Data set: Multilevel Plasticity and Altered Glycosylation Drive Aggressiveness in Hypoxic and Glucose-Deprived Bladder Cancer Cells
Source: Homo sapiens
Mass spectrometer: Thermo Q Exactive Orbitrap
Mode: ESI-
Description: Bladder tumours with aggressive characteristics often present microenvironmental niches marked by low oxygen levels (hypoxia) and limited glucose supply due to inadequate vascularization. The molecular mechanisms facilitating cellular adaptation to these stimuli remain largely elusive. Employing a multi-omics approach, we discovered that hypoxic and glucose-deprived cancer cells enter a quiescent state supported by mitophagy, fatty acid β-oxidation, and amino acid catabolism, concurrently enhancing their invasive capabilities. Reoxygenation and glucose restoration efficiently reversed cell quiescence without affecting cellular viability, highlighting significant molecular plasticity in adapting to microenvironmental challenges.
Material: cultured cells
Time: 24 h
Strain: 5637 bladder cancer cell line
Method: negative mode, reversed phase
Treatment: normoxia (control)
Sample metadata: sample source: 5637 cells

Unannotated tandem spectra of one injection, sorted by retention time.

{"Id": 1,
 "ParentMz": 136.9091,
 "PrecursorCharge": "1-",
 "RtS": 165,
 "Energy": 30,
 "ms2": [[92.9189, 10000], [93.0335, 1550], [108.0206, 575], [87.9239, 304]]}

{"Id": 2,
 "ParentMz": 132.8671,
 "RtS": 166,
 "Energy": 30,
 "ms2": [[132.8671, 10000], [115.0031, 773], [71.0125, 255], [107.8614, 165], [104.9847, 164], [61.9870, 149]]}

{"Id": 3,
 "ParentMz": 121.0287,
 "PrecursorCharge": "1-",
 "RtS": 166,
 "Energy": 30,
 "ms2": [[121.0288, 10000], [93.0334, 1076], [118.4360, 212], [85.3264, 211], [108.7359, 208], [97.8177, 200], [59.0416, 192], [92.4869, 191], [62.8733, 155]]}

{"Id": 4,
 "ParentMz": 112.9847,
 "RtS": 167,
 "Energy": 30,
 "ms2": [[68.9946, 10000], [112.9847, 357], [61.9872, 110]]}

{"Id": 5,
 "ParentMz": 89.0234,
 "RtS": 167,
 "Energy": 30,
 "ms2": [[89.0233, 10000], [71.0127, 419], [67.5990, 260], [81.7525, 252], [82.6095, 240], [70.1845, 210], [67.9453, 199], [57.2387, 195]]}

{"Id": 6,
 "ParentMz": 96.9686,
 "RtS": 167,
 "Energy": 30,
 "ms2": [[78.9579, 10000], [79.9562, 608]]}

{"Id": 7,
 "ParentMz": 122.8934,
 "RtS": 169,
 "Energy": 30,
 "ms2": [[122.8932, 10000], [78.9968, 8467], [87.9241, 4368], [94.9916, 1682]]}

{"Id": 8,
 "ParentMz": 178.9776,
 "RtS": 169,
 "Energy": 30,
 "ms2": [[134.9872, 10000], [90.9970, 7056], [178.9775, 1056], [104.9270, 619], [165.2095, 149], [150.9525, 116]]}

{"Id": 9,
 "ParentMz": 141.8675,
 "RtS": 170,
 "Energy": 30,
 "ms2": [[141.8674, 10000], [123.9008, 4565], [79.0619, 450]]}

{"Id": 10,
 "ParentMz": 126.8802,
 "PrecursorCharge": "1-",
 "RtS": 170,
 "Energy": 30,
 "ms2": [[126.8804, 10000], [74.4028, 589], [65.9430, 481], [60.6272, 471], [89.0060, 448]]}

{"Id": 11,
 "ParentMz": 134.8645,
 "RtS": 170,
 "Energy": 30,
 "ms2": [[134.8647, 10000], [90.9973, 2106], [91.9223, 216]]}

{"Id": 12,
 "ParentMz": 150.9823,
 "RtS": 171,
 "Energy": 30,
 "ms2": [[106.9922, 10000], [63.0020, 4312], [136.0158, 962], [150.9822, 734], [94.9921, 540], [76.9813, 181], [61.9872, 129]]}
